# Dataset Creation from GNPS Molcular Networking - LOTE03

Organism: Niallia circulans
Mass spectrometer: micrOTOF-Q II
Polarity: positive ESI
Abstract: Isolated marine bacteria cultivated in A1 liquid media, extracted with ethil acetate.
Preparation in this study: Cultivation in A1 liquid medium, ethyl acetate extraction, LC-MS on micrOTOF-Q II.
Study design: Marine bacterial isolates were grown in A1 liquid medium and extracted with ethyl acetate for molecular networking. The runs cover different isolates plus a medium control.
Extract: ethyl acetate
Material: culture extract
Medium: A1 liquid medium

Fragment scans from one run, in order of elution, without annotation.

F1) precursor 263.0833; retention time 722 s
95.0007=26
96.0407=25
97.0346=29
99.0498=21
100.0739=46
102.0341=20
103.0428=100
105.0681=73
106.0579=20
110.0730=19
112.0362=20
115.0465=28
125.1295=20
144.0874=23
157.0872=23
246.2035=24
261.1241=25
261.2378=25

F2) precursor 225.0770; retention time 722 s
93.0493=7
94.0554=8
95.0060=6
95.0586=7
97.0040=6
102.0450=6
103.0512=55
105.0671=100
106.0691=29
107.0588=13
109.0795=11
115.0433=7
121.0767=16
122.0949=13
123.0998=9
135.1257=7
138.1018=5
162.0148=6

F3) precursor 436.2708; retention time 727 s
95.0786=1
105.0677=4
108.0410=1
109.0997=2
124.0370=12
125.0393=1
275.1505=2
277.2161=1
291.0832=2
299.1114=1
309.0905=3
376.2231=1
403.2078=1
406.2594=2
418.1778=1
419.2370=1
434.2477=6
436.2673=100

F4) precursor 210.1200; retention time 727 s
94.0563=44
96.0805=100
98.0541=51
103.0438=37
105.0585=82
106.0645=30
107.0675=59
108.0724=30
109.0729=19
115.0475=58
117.0595=17
118.0647=17
120.0832=21
121.0792=45
126.0457=18
133.0642=18
146.0941=20
164.1106=30

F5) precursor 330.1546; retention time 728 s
103.0514=7
104.0528=7
105.0664=100
106.0708=58
107.0709=4
122.0862=7
123.0933=4
126.0530=3
150.0568=2
165.1086=2
168.0648=1
312.1310=1
328.1494=1

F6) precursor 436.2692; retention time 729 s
91.0526=1
95.0820=1
97.0623=1
101.0553=1
103.0494=1
105.0672=3
107.0817=1
109.1027=2
124.0355=19
125.0376=1
277.2161=2
278.2119=1
287.1099=1
305.1098=1
309.0810=1
401.1615=1
434.2451=2
436.2669=100

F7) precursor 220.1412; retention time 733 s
94.0191=2
102.0645=2
103.0529=37
104.0540=4
105.0667=100
106.0693=11
107.0924=2
117.0468=2
122.0919=5
130.0594=4
131.0775=2
133.1063=2
217.9634=1

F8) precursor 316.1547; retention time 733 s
103.0448=3
105.0693=4
115.0530=4
130.0613=2
152.0718=3
186.0577=2
269.1274=2
270.1511=2
271.1404=2
272.1049=2
272.2105=2
283.1654=2
286.0988=1
298.1413=36
299.1435=8
300.1563=2
314.1898=2
316.1512=100

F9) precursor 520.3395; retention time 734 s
107.0779=3
121.0567=6
270.1543=4
295.1120=4
296.1438=4
297.1502=4
313.1363=4
333.1475=4
358.1297=5
361.1411=4
384.1356=4
426.2480=6
483.1843=5
503.1801=4
504.2751=4
517.2928=4
518.2800=13
520.3380=100

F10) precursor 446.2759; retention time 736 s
95.0751=2
109.0932=2
136.0590=15
275.1944=2
293.2099=16
294.2166=3
297.0713=2
311.2216=7
351.1537=2
389.1274=2
411.1322=2
426.2299=2
427.1350=3
428.1102=2
428.2570=2
430.1633=2
444.2516=14
446.2743=100

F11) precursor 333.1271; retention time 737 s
95.0429=64
99.0208=57
103.0502=55
126.0325=86
127.0358=41
137.0563=73
269.1414=43
287.1587=44
288.1011=55
290.0872=60
291.1190=49
299.1837=48
300.1175=42
313.0880=63
316.1554=68
317.1928=43
331.0644=45
331.1982=100

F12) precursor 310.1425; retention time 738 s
94.0221=25
95.0864=3
105.0642=6
107.0748=5
108.0718=4
112.0369=100
122.0274=10
130.0489=3
132.1058=5
140.0316=38
142.0928=3
151.0519=30
263.0746=9
281.1100=4
282.0954=4
291.0778=3
291.1966=6
292.0855=3

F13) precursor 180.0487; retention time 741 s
103.0508=13
104.0541=2
105.0671=100
106.0706=15
122.0940=3

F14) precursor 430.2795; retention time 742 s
98.0917=1
103.0482=1
105.0683=2
114.0304=3
136.0615=4
264.0643=1
269.1036=1
289.1358=1
297.1713=2
301.1379=1
306.2145=2
308.1389=1
316.1179=1
411.1435=2
412.2203=2
413.3032=1
428.3392=13
430.2796=100

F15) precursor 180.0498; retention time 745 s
103.0492=13
104.0543=3
105.0668=100
106.0704=15
122.0939=3

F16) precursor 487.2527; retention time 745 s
105.0657=15
123.0712=10
277.1126=8
296.1293=9
321.1204=8
340.1851=47
341.1860=15
363.0968=8
372.1230=22
374.1710=100
375.1767=23
389.1260=54
390.2155=8
396.3167=27
397.3360=13
459.2664=32
460.2711=12
485.2331=23

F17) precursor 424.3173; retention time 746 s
105.0660=82
265.1861=27
279.1582=23
292.1857=27
306.1283=29
333.2121=33
351.2242=53
352.2428=57
368.2281=37
369.2349=98
370.2532=34
387.2495=63
388.2454=25
405.2564=100
406.2978=59
408.1838=24
422.1598=30
422.2812=72

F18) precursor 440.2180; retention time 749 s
136.0556=12
259.0993=12
281.0899=10
286.0969=10
293.1480=15
311.1513=10
349.2100=10
367.2368=15
368.2265=11
369.2526=26
378.1384=11
380.3234=21
385.2411=12
387.2459=25
405.2665=9
406.2642=13
422.1381=14
438.2866=100

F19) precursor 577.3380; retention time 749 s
110.0668=52
122.0595=16
123.0781=33
124.0836=25
281.1105=32
283.1326=35
303.0936=20
313.1657=13
322.1058=14
334.1214=13
428.2443=15
446.2511=76
540.2241=13
559.1978=17
559.3419=100
560.3316=54
561.3196=25
575.2385=34

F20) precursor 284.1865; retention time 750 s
91.0432=60
105.0553=54
109.0414=67
117.0635=83
119.0564=65
126.0337=62
130.0604=75
131.0935=50
135.1199=50
141.1150=53
154.0888=68
237.1083=67
256.1234=69
259.1490=69
262.0695=58
264.1335=54
265.1041=100
267.1092=61

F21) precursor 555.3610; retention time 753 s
303.1820=10
310.1035=9
312.1634=9
420.2046=8
421.2446=8
484.3088=9
502.3078=58
503.3154=23
520.3199=100
521.3212=23
522.3591=7
523.3005=13
536.2740=18
537.3046=7
538.1434=8
538.3136=11
552.3325=7
553.2817=24

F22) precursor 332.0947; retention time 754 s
105.0693=13
106.0618=9
130.0578=9
132.0793=10
254.0725=9
266.0890=53
267.0915=22
270.0844=28
271.0905=23
284.0948=100
285.0999=26
287.0923=9
288.1006=14
304.0934=9
306.2218=9
314.0922=16
316.1108=11
330.1341=15

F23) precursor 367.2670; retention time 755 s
105.0678=32
263.0826=46
281.0944=22
282.0959=10
289.1929=10
291.0768=30
292.0746=8
306.0975=8
309.0890=100
310.0852=30
315.1914=7
333.2301=55
334.2268=9
338.2205=9
348.0918=18
351.1060=15
351.2220=7
365.1688=19

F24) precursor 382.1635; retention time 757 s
105.0739=71
106.0772=17
112.0594=14
117.0853=63
140.0320=12
264.1136=13
280.0664=25
302.1173=15
307.1084=14
309.2441=14
335.0963=14
354.1922=14
364.1602=20
365.1784=19
366.1268=21
367.2708=100
368.2567=13
380.1924=26

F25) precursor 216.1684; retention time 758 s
91.0517=40
93.0635=24
97.0610=26
101.0147=20
103.0533=56
105.0378=100
106.0442=19
107.0888=13
116.0504=22
119.0451=15
121.1039=22
128.0673=18
131.0407=20
142.0300=19
143.0925=21
154.0677=18
169.0706=19
172.0607=22

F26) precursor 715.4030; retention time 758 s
119.0880=4
136.0574=10
267.0947=4
268.1014=16
269.0923=6
309.1232=5
341.1363=4
348.1747=4
351.0918=5
370.1550=4
376.1747=4
383.1180=8
520.2028=4
578.1733=8
637.1899=4
712.3646=5
713.3433=10
715.3949=100

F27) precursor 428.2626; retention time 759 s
105.0624=6
107.0548=7
119.0313=9
136.0610=29
268.0990=9
291.1934=8
293.2043=9
311.0872=9
312.0898=31
313.0956=60
314.1004=12
326.0983=8
410.1691=9
410.2301=8
411.1661=26
412.2337=9
426.2003=10
428.2682=100

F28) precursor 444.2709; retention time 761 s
103.0483=9
105.0639=10
136.0605=13
268.0943=12
281.1381=11
291.1579=8
353.2485=9
371.2508=9
372.2663=9
408.2506=8
425.1830=9
426.2447=100
427.1273=8
427.2439=17
428.1604=8
428.2604=16
429.2790=13
442.1905=19

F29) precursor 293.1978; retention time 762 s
95.0736=38
101.0549=84
103.0404=36
104.0539=33
105.0724=100
106.0667=96
107.0571=36
115.9797=50
120.0812=37
264.0108=33
274.0596=31
274.2137=55
275.0729=32
275.2053=37
276.1947=50
277.1991=77
278.1370=40
291.1813=61

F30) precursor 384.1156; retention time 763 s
96.0423=8
103.0530=9
105.0657=36
106.0536=10
108.0385=35
117.0847=45
118.0796=9
122.0679=11
255.0769=26
296.1164=9
297.0977=8
338.1209=20
365.1935=11
366.1254=12
367.2316=100
368.2231=18
382.1609=11
382.2373=12

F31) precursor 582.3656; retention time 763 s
95.0375=2
136.0563=6
270.0565=2
308.1365=3
371.1022=3
397.1192=2
403.1364=2
410.2243=4
428.2488=10
429.2399=4
446.2549=17
447.2548=9
448.1396=3
448.2693=4
564.3687=3
565.3179=3
580.3012=3
582.3638=100

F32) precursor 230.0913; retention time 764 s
91.0423=21
102.0452=60
103.0485=16
105.0311=69
109.0615=14
115.0515=100
116.0472=23
117.0508=22
118.0802=14
121.0584=13
128.0530=18
129.0745=14
132.0845=29
139.1155=12
141.0544=11
143.0615=14
145.0839=12
148.0707=14

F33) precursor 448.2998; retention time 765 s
91.0507=8
105.0670=20
119.0387=10
136.0605=99
137.0463=14
277.2115=9
283.1030=9
290.1632=13
295.2253=18
315.1712=9
341.1257=8
386.1666=9
388.1172=8
412.2685=25
429.2955=9
430.2798=64
431.2772=20
446.2690=100

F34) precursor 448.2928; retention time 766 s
105.0645=1
119.0405=2
136.0606=18
137.0508=2
264.1041=1
284.1302=3
288.1255=2
293.1987=1
295.2224=1
412.2682=2
413.2697=1
429.2733=2
430.2765=9
431.2722=3
432.1238=2
432.2830=2
446.2673=14
448.2886=100

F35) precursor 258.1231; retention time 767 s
96.0413=10
97.0015=12
99.0221=31
100.0249=8
101.0243=4
105.0701=5
110.0970=5
110.9810=6
111.0280=4
112.0171=13
113.0281=75
114.0318=5
115.0288=4
121.0188=5
126.0333=100
127.0427=11
128.0437=5
144.0436=20

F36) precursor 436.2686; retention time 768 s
105.0593=4
113.0550=3
124.0346=23
126.0356=3
290.0930=4
305.1220=3
314.1695=4
317.1168=6
348.1187=4
375.0963=3
385.2265=5
400.1360=4
416.1275=4
417.1283=5
418.1250=6
419.1370=3
434.2527=18
436.2644=100

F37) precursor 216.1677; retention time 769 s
86.0875=22
91.0390=7
92.0385=5
93.0505=7
103.0706=7
107.0513=8
111.0606=7
115.0683=4
116.0433=3
117.0524=7
126.0344=10
132.0995=100
133.1002=7
141.0670=5
216.1706=6

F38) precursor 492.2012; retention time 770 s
105.0696=18
122.0592=11
137.0588=21
278.1185=11
279.1417=12
284.1074=11
311.1271=42
327.1166=11
329.1391=11
338.1454=11
353.1701=11
402.1220=11
472.2181=14
473.1845=11
474.2327=16
489.2387=51
490.2392=100
492.2082=42

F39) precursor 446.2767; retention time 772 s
91.0487=1
105.0642=1
107.0704=1
109.0927=1
111.0511=1
119.0359=1
136.0594=17
137.0538=2
275.1996=2
293.2087=22
294.2124=4
311.2257=1
372.1211=1
428.2578=6
429.2551=2
430.2749=1
444.2492=3
446.2737=100

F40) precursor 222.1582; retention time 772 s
91.0478=21
93.0650=6
94.0554=3
95.0277=2
102.0496=9
102.0724=8
103.0507=82
104.0545=9
105.0674=23
107.0528=3
118.9454=1
120.0726=5
121.0622=100
122.0704=10
133.0732=4
135.1059=3
138.0874=15
176.0992=2

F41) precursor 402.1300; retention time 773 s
107.0451=2
119.0772=2
162.0521=3
270.1312=3
282.0859=2
298.1224=9
326.1156=15
327.1250=2
334.1883=2
341.1193=2
368.1196=5
382.1732=2
383.1796=2
384.1210=100
385.1216=31
386.1303=7
400.2124=3
400.3264=3

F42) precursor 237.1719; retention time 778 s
93.0484=4
94.0526=6
95.0566=7
96.0582=3
103.0505=7
105.0678=6
106.0539=5
107.0579=63
108.0654=100
109.0734=51
110.0760=5
121.0737=38
122.0721=9
125.0693=9
133.0648=6
135.0881=5
191.1661=5
219.1431=13

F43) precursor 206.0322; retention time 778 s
44.9200=5
91.8960=2
96.0786=11
103.0567=33
105.0667=100
106.0623=9
108.0866=2
109.0310=12
110.0743=8
111.9807=9
115.0541=12
117.0534=3
121.0317=32
130.0643=5
131.0974=7
146.0661=6
149.1009=6
158.0675=4

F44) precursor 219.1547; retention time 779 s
90.9530=7
91.0399=30
102.1068=40
103.0498=92
105.0615=81
107.0586=27
108.0344=43
113.0332=26
115.0534=28
121.0667=100
173.0494=15

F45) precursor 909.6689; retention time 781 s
398.3407=68
399.0006=1
399.1269=1
399.3423=100
400.3454=42
401.3463=4
448.1598=1
448.2907=3
449.2786=3
464.3085=1

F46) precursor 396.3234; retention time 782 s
98.0918=100
99.0928=3
105.0659=5
107.0811=4
109.0962=5
119.0814=3
121.0968=4
126.1238=14
131.0815=4
133.0971=6
145.0984=5
147.1141=5
150.1251=3
157.1000=7
159.1150=6
382.3101=10
383.3139=2
396.3244=10

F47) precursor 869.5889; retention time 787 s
335.2457=54
336.2217=61
353.2475=40
391.1288=33
398.3504=33
399.3257=38
406.2980=29
407.2902=100
408.1174=47
409.1818=38
410.2641=43
411.2637=41
446.3042=67
464.2888=98
465.2958=84
466.1712=47
466.2888=37
533.1323=30

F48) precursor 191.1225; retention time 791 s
92.0565=4
103.0523=42
104.0431=5
105.0683=100
105.8932=4
105.9736=3
106.0608=8
113.0852=9
116.0576=5
117.0486=8
135.0712=5

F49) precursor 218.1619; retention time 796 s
83.0737=7
93.0878=8
95.0848=15
102.0384=7
103.0474=20
105.0642=100
107.0877=10
108.0633=5
115.0488=9
117.0479=21
119.0658=6
121.0839=8
122.0923=29
128.0638=17
133.0504=8
140.1201=10
174.1646=7
189.1480=10

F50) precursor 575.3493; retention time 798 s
109.1059=3
123.0844=3
263.0504=3
278.1153=3
282.1161=5
283.1259=4
312.1239=2
332.1375=2
350.1133=3
359.1621=3
393.2199=2
398.3266=3
533.2100=3
558.3365=4
559.3085=4
560.2948=3
573.2328=4
575.3475=100

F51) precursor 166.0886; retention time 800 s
103.0504=14
104.0539=3
105.0668=100
106.0711=18
107.0725=1
122.0935=1

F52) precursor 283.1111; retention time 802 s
93.0668=2
95.0036=4
102.0495=6
103.0477=8
105.0852=3
107.0436=3
115.0451=4
116.0620=3
121.0769=3
129.0641=5
130.0572=4
140.0466=6
168.0977=5
196.1245=3
265.0962=100
266.0951=21
267.1032=10
281.0734=4

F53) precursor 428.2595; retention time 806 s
103.0545=9
105.0669=100
106.0702=21
107.0558=6
120.0802=16
136.0654=9
148.1143=7
271.1225=9
273.1930=6
277.2133=18
295.2316=61
365.1744=6
380.3152=6
408.1994=7
409.1841=7
410.2543=41
412.2621=13
426.2599=19

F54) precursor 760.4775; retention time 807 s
133.0955=6
255.2098=7
269.1997=6
325.1058=8
365.3182=7
383.3279=100
384.3263=31
385.3309=6
400.3647=8
401.3415=79
402.3450=39
403.3362=9
434.2321=7
545.3776=46
546.3806=17
563.3907=14
743.4106=7
744.3954=7

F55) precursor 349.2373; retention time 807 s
95.0069=4
95.0728=4
105.0609=16
275.1859=4
276.1750=4
289.0935=4
295.2056=15
297.2198=8
303.1617=5
312.2241=4
313.2121=21
314.2205=7
315.1980=9
331.2236=20
332.2177=6
333.2377=4
347.1425=9
349.2341=100

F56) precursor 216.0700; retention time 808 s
94.0286=17
95.0773=43
99.0148=18
102.0378=45
103.0486=100
105.0644=39
115.0474=31
116.0441=19
120.0854=16
126.0472=26
128.0595=20
130.0587=31
131.0735=24
135.1074=16
146.0535=19
155.0656=16
198.0653=21
216.0704=31

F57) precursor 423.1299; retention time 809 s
95.0772=3
105.0716=6
269.1675=5
277.2073=7
305.2188=3
333.2123=3
341.2488=4
351.2303=34
352.2384=8
369.2404=100
370.2475=23
371.1133=3
371.2340=3
387.2563=22
388.2452=7
405.2636=59
406.2631=19
407.2739=4

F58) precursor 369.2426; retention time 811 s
103.0511=33
105.0659=100
263.0588=25
271.1935=25
276.1431=24
277.2081=49
307.1233=42
315.2006=37
316.1764=31
324.1682=23
333.1733=27
335.1444=28
349.1364=39
351.2358=33
352.1880=38
354.0959=35
367.0822=25
367.1941=24

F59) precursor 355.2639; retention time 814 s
103.0507=7
105.0669=100
106.0703=9
122.0935=13
123.0956=2
192.1421=2
355.2621=10

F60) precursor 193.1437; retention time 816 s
102.0414=3
103.0505=75
104.0543=9
105.0691=100
106.0702=49
107.0710=2
120.0745=1
122.0930=43
123.0949=6
